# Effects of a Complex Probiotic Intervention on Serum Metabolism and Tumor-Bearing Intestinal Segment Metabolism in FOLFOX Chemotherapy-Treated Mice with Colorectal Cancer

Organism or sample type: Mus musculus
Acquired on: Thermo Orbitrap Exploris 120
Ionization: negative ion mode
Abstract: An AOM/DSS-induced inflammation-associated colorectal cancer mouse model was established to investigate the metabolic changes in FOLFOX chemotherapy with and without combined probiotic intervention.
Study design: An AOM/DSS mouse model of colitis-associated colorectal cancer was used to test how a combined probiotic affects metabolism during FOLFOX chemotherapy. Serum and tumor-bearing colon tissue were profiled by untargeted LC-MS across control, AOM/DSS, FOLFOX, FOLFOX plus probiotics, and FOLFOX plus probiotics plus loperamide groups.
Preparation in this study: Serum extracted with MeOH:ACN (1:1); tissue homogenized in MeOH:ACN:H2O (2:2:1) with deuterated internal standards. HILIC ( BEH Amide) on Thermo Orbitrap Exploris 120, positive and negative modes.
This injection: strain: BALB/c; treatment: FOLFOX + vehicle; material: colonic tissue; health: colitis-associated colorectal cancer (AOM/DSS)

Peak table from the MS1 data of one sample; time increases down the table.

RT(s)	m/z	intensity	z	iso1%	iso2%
183	707.771	3.9e5	-	-	-
183	689.784	3.8e5	-	-	-
183	253.092	3.5e5	-	-	-
183	986.693	2.9e5	-	-	-
183	238.993	2.8e5	-	-	-
183	510.883	2.8e5	-	-	-
183	1022.663	2.6e5	1	83	-
183	658.782	2.6e5	-	-	-
183	657.788	2.6e5	-	-	-
183	804.752	2.5e5	-	-	-
183	956.683	2.4e5	-	-	-
183	788.268	2.1e5	-	-	-
183	172.985	2.1e5	-	-	-
183	592.830	2.1e5	-	-	-
183	170.969	1.9e5	-	-	-
183	855.236	1.9e5	-	-	-
183	974.668	1.5e5	-	-	-
183	922.698	1.4e5	1	68	-
183	973.681	1.2e5	-	-	-
183	714.792	1.2e5	-	-	-
184	648.849	1.3e6	1	18	73
184	119.016	7.7e5	-	-	-
184	179.038	6.3e5	-	-	-
184	807.731	3.8e5	1	47	-
184	173.008	3.7e5	-	-	-
184	757.753	3.6e5	2	47	-
184	706.776	3.2e5	-	-	-
184	708.765	3.2e5	2	46	-
184	202.938	2.8e5	-	-	-
184	857.717	2.7e5	-	-	-
184	906.708	2.6e5	-	-	-
184	100.040	2.5e5	-	-	-
184	739.769	2.4e5	1	53	-
184	221.154	1.8e5	-	-	-
184	112.988	1.7e5	-	-	-
184	142.998	1.6e5	-	-	-
184	212.957	1.5e5	-	-	-
184	757.262	1.4e5	-	-	-
184	708.272	1.4e5	-	-	-
184	244.093	4.1e5	-	-	-
184	690.785	3.2e5	1	40	-
184	758.744	2.8e5	-	-	-
184	134.047	2.5e5	-	-	-
184	709.756	2.4e5	-	-	-
184	659.774	2.2e5	-	-	-
184	858.708	2.1e5	-	-	-
184	824.720	2.1e5	-	-	-
184	826.709	1.9e5	-	-	-
184	147.946	1.6e5	-	-	-
184	640.799	1.5e5	-	-	-
184	609.791	1.5e5	-	-	-
184	809.712	1.4e5	-	-	-
184	876.681	1.2e5	1	64	-
185	158.970	7.9e5	-	-	-
185	165.040	3.8e5	-	-	-
185	759.737	1.8e5	-	-	-
185	494.852	1.2e5	-	-	-
186	155.021	9.7e5	-	-	-
186	159.077	4.1e5	-	-	-
186	200.032	4.0e5	-	-	-
186	644.799	3.1e5	-	-	-
186	726.744	2.8e5	1	40	66
186	646.798	1.9e5	-	-	-
186	610.783	1.8e5	-	-	-
186	679.741	1.3e5	2	41	-
186	114.980	5.4e5	-	-	-
186	688.789	4.6e5	-	-	-
186	154.037	4.3e5	-	-	-
186	105.019	3.4e5	-	-	-
186	137.996	3.0e5	-	-	-
186	112.985	2.8e5	-	-	-
186	131.034	2.6e5	-	-	-
186	828.683	1.5e5	1	62	-
186	661.757	1.3e5	2	60	-
187	394.858	4.5e5	-	-	-
187	628.767	3.7e5	1	29	43
187	189.087	2.0e5	-	-	-
187	630.747	2.0e5	-	-	-
187	660.766	1.9e5	-	-	-
187	730.711	1.6e5	-	-	-
187	729.720	1.6e5	-	-	-
187	133.014	1.5e5	-	-	-
187	116.959	1.4e5	-	-	-
187	790.735	1.4e5	1	38	-
188	448.845	1.1e6	1	8	37
188	432.814	8.2e5	-	-	-
188	546.822	4.9e5	-	-	-
188	530.790	4.8e5	1	10	35
188	590.811	4.4e5	-	-	-
188	233.077	3.7e5	-	-	-
188	135.029	3.4e5	-	-	-
188	434.812	3.0e5	-	-	-
188	548.820	2.3e5	-	-	-
188	160.949	1.9e5	-	-	-
188	592.812	1.8e5	1	56	-
188	631.743	1.6e5	1	63	-
188	396.856	1.5e5	-	-	-
188	532.769	1.5e5	1	42	49
188	390.803	1.3e5	-	-	-
188	494.813	1.3e5	-	-	-
188	592.789	1.2e5	-	-	-
188	334.837	1.4e6	1	5	26
188	252.892	1.1e6	-	-	-
188	492.834	4.7e5	-	-	-
188	254.890	2.7e5	-	-	-
188	494.833	2.0e5	-	-	-
188	117.954	1.8e5	-	-	-
188	201.113	1.8e5	-	-	-
188	292.827	1.6e5	-	-	-
188	434.793	1.3e5	-	-	-
189	236.860	1.3e6	-	-	-
189	103.003	4.2e5	-	-	-
189	296.882	3.2e5	-	-	-
189	238.858	2.9e5	-	-	-
189	181.014	2.1e5	-	-	-
190	167.021	1.4e6	-	-	-
190	171.066	9.1e5	1	7	-
190	591.807	2.6e5	-	-	-
190	161.944	2.1e5	-	-	-
190	175.072	2.0e5	-	-	-
190	451.820	1.5e5	-	-	-
190	509.861	1.2e5	-	-	-
191	493.831	3.2e5	-	-	-
191	227.067	3.1e5	-	-	-
191	530.848	1.6e5	-	-	-
191	292.060	1.5e5	-	-	-
192	159.965	9.3e5	-	-	-
192	395.853	3.5e5	-	-	-
192	353.843	3.0e5	-	-	-
192	297.876	1.6e5	-	-	-
192	670.835	1.5e5	-	-	-
192	142.025	1.4e5	-	-	-
192	398.050	1.3e5	-	-	-
192	360.094	1.3e5	-	-	-
192	572.859	2.9e5	1	11	31
192	432.871	2.6e5	-	-	-
192	337.812	1.2e5	-	-	-
192	191.056	1.2e5	-	-	-
193	205.082	5.9e5	-	-	-
193	515.101	2.7e5	-	-	-
193	318.863	2.5e5	-	-	-
193	416.840	1.8e5	-	-	-
193	135.023	1.7e5	-	-	-
194	163.024	3.1e5	-	-	-
194	162.939	1.2e6	-	-	-
194	264.040	5.6e5	-	-	-
194	193.985	5.5e5	-	-	-
194	334.895	4.5e5	1	7	22
194	474.882	4.0e5	1	11	27
194	185.093	2.7e5	-	-	-
194	490.913	2.0e5	-	-	-
194	477.856	1.4e5	-	-	-
194	575.833	1.2e5	-	-	-
195	376.905	6.3e5	-	-	-
195	294.028	5.7e5	-	-	-
195	392.936	2.3e5	-	-	-
195	379.879	1.9e5	-	-	-
195	156.005	1.6e5	-	-	-
195	294.959	1.3e5	-	-	-
195	378.903	1.3e5	-	-	-
195	174.992	1.2e5	-	-	-
195	576.958	1.2e5	-	-	-
196	172.025	1.5e6	-	-	-
196	278.928	7.8e5	1	6	14
196	199.035	5.6e5	-	-	-
196	145.061	5.3e5	-	-	-
196	236.918	3.5e5	-	-	-
196	478.982	2.0e5	-	-	-
196	220.886	1.9e5	-	-	-
196	474.939	1.7e5	-	-	-
196	556.885	1.5e5	-	-	-
197	254.015	9.5e5	1	6	-
197	262.954	9.4e5	-	-	-
197	108.012	8.3e5	-	-	-
197	360.931	6.6e5	-	-	-
197	321.082	5.0e5	-	-	-
197	318.921	3.3e5	-	-	-
197	236.004	3.2e5	-	-	-
197	165.019	3.2e5	-	-	-
197	278.985	2.9e5	-	-	-
197	540.911	2.3e5	-	-	-
197	135.970	2.1e5	-	-	-
197	381.006	1.8e5	-	-	-
197	238.993	1.8e5	-	-	-
197	209.045	1.2e5	-	-	-
197	590.966	9.1e5	-	-	-
197	508.963	7.9e5	-	-	-
197	426.960	7.3e5	-	-	-
197	442.991	5.7e5	-	-	-
197	360.988	5.0e5	-	-	-
197	123.902	3.4e5	-	-	-
197	101.980	3.2e5	-	-	-
197	524.994	2.8e5	-	-	-
197	532.924	2.7e5	-	-	-
197	688.941	2.4e5	-	-	-
197	130.050	1.8e5	-	-	-
197	630.902	1.8e5	-	-	-
197	116.928	1.6e5	-	-	-
197	125.900	1.3e5	-	-	-
198	199.069	2.3e5	-	-	-
198	556.942	1.6e5	-	-	-
199	252.045	1.1e6	-	-	-
199	545.970	1.1e6	-	-	-
199	606.968	9.6e5	-	-	-
199	604.017	7.9e5	-	-	-
199	374.040	6.9e5	-	-	-
199	686.020	5.8e5	-	-	-
199	802.951	5.2e5	-	-	-
199	733.937	4.9e5	-	-	-
199	868.922	4.8e5	1	43	-
199	658.971	3.7e5	-	-	-
199	599.957	2.7e5	-	-	-
199	753.936	2.4e5	-	-	-
199	615.992	1.6e6	-	-	-
199	591.022	1.5e6	1	19	-
199	762.958	1.5e6	1	23	-
199	586.972	1.4e6	2	35	-
199	498.054	1.3e6	-	-	-
199	668.975	1.2e6	2	42	-
199	696.987	1.2e6	1	65	12
199	844.961	1.2e6	1	16	-
199	903.003	1.1e6	1	18	-
199	594.987	1.0e6	-	-	-
199	709.976	1.0e6	-	-	-
199	926.963	1.0e6	-	-	-
199	647.970	9.1e5	-	-	-
199	639.954	8.2e5	-	-	-
199	173.017	8.1e5	-	-	-
199	778.990	8.0e5	1	37	-
199	533.988	7.4e5	-	-	-
199	553.985	7.2e5	-	-	-
199	721.956	7.2e5	-	-	-
199	750.977	7.1e5	-	-	-
199	291.006	7.0e5	-	-	-
199	402.998	6.4e5	-	-	-
199	635.989	6.2e5	-	-	-
199	688.972	5.9e5	-	-	-
199	628.475	5.6e5	-	-	-
199	1008.966	5.3e5	-	-	-
199	791.980	5.2e5	-	-	-
199	774.938	5.2e5	-	-	-
199	485.001	5.0e5	-	-	-
199	803.958	4.7e5	-	-	-
199	985.005	4.5e5	-	-	-
199	856.941	4.5e5	-	-	-
199	815.940	4.5e5	-	-	-
199	797.038	4.4e5	-	-	-
199	616.494	4.2e5	-	-	-
199	950.924	4.2e5	1	36	-
199	209.003	4.1e5	-	-	-
199	884.953	4.1e5	1	88	-
199	553.009	4.1e5	-	-	-
199	320.996	3.9e5	-	-	-
199	832.980	3.7e5	-	-	-
199	575.492	3.4e5	-	-	-
199	710.478	3.3e5	-	-	-
199	751.479	3.0e5	-	-	-
199	822.977	3.0e5	-	-	-
199	648.472	2.9e5	-	-	-
199	472.001	2.7e5	-	-	-
199	722.949	2.7e5	-	-	-
199	741.953	2.7e5	-	-	-
199	657.495	2.7e5	-	-	-
199	740.973	2.7e5	-	-	-
199	827.920	2.7e5	-	-	-
199	73.000	2.6e5	-	-	-
199	897.943	2.5e5	-	-	-
199	607.469	2.4e5	-	-	-
199	1032.927	2.4e5	-	-	-
199	763.460	2.4e5	2	142	-
199	966.955	2.2e5	-	-	-
199	636.491	2.1e5	-	-	-
199	673.025	2.0e5	-	-	-
199	82.004	1.9e5	-	-	-
199	225.993	1.9e5	-	-	-
199	567.004	1.7e5	-	-	-
199	910.917	1.7e5	-	-	-
199	534.492	1.6e5	-	-	-
199	554.488	1.5e5	-	-	-
200	241.091	1.6e6	-	-	-
200	810.045	1.5e6	-	-	-
200	562.057	1.4e6	-	-	-
200	447.118	1.3e6	-	-	-
200	365.115	1.2e6	-	-	-
200	234.046	1.2e6	-	-	-
200	119.016	1.1e6	-	-	-
200	179.037	1.1e6	-	-	-
200	663.497	1.1e6	-	-	-
200	529.120	1.1e6	-	-	-
200	892.048	8.8e5	-	-	-
200	373.009	8.7e5	-	-	-
200	745.500	7.5e5	-	-	-
200	622.496	7.4e5	2	41	-
200	704.499	7.3e5	-	-	-
200	692.518	5.7e5	-	-	-
200	621.507	5.6e5	-	-	-
200	916.010	5.5e5	-	-	-
200	716.478	5.3e5	2	44	-
200	750.024	5.2e5	-	-	-
200	651.517	5.0e5	-	-	-
200	675.478	5.0e5	-	-	-
200	644.059	4.9e5	-	-	-
200	122.022	4.9e5	-	-	-
200	974.050	4.8e5	-	-	-
200	717.087	4.8e5	-	-	-
200	674.489	4.5e5	-	-	-
200	455.011	4.5e5	-	-	-
200	389.999	4.5e5	-	-	-
200	798.482	4.3e5	-	-	-
200	171.027	4.3e5	-	-	-
200	860.991	4.2e5	-	-	-
200	757.480	4.2e5	2	64	-
200	662.509	4.0e5	-	-	-
200	786.502	4.0e5	-	-	-
200	998.012	3.9e5	-	-	-
200	715.490	3.8e5	-	-	-
200	624.056	3.4e5	-	-	-
200	663.999	3.3e5	-	-	-
200	832.025	3.2e5	-	-	-
200	175.072	3.1e5	-	-	-
200	810.463	3.1e5	-	-	-
200	681.457	2.8e5	2	110	-
200	166.983	2.6e5	-	-	-
200	155.032	2.6e5	-	-	-
200	728.460	2.5e5	-	-	-
200	904.982	2.4e5	-	-	-
200	722.458	2.4e5	-	-	-
200	746.001	2.4e5	-	-	-
200	851.466	2.4e5	-	-	-
200	645.468	2.1e5	-	-	-
200	337.234	2.1e5	-	-	-
200	768.472	1.7e5	-	-	-
200	746.493	1.6e5	-	-	-
200	635.011	1.4e5	-	-	-
200	649.008	1.4e5	-	-	-
201	564.036	1.4e6	1	14	-
201	155.001	1.2e6	-	-	-
201	152.044	7.7e5	-	-	-
201	482.034	7.1e5	-	-	-
201	364.058	6.3e5	-	-	-
201	592.485	6.2e5	-	-	-
201	668.021	5.8e5	-	-	-
201	213.016	5.7e5	-	-	-
201	633.487	5.5e5	2	46	-
201	282.056	5.1e5	-	-	-
201	752.004	4.9e5	-	-	-
201	834.006	4.9e5	-	-	-
201	634.476	4.7e5	-	-	-
201	138.987	3.8e5	-	-	-
201	400.031	3.5e5	-	-	-
201	670.001	3.2e5	-	-	-
201	581.493	3.2e5	-	-	-
201	528.064	3.1e5	-	-	-
201	116.972	3.0e5	-	-	-
201	586.018	2.9e5	-	-	-
201	812.021	2.5e5	-	-	-
201	363.250	2.5e5	-	-	-
201	274.039	2.5e5	-	-	-
201	758.473	2.4e5	-	-	-
201	686.469	2.4e5	-	-	-
201	504.016	2.3e5	-	-	-
201	675.979	2.0e5	-	-	-
201	822.444	1.8e5	-	-	-
201	595.489	1.7e5	-	-	-
201	646.457	1.7e5	-	-	-
201	154.947	1.4e6	-	-	-
201	191.019	1.0e6	-	-	-
201	182.031	9.2e5	-	-	-
201	75.008	8.2e5	-	-	-
201	87.008	7.3e5	-	-	-
201	196.993	6.5e5	-	-	-
201	173.008	6.2e5	-	-	-
201	147.029	5.8e5	-	-	-
201	99.008	5.3e5	-	-	-
201	190.035	4.7e5	-	-	-
201	94.980	4.2e5	-	-	-
201	281.107	3.8e5	-	-	-
201	551.484	3.4e5	-	-	-
201	512.985	3.3e5	-	-	-
201	233.029	2.4e5	-	-	-
201	839.902	1.8e5	-	-	-
201	111.008	1.6e5	-	-	-
201	137.024	1.4e5	-	-	-
202	614.984	1.6e6	-	-	-
202	155.020	8.1e5	-	-	-
202	165.040	6.0e5	-	-	-
202	659.949	4.1e5	-	-	-
202	191.066	3.9e5	-	-	-
202	745.917	2.8e5	-	-	-
202	566.468	2.6e5	-	-	-
202	640.455	2.6e5	-	-	-
202	116.928	2.4e5	-	-	-
202	593.474	2.1e5	-	-	-
202	604.466	2.1e5	-	-	-
202	687.458	1.9e5	-	-	-
202	660.453	1.4e5	-	-	-
202	607.971	1.2e5	-	-	-
203	131.034	6.4e5	-	-	-
203	504.969	6.1e5	-	-	-
203	524.965	5.8e5	-	-	-
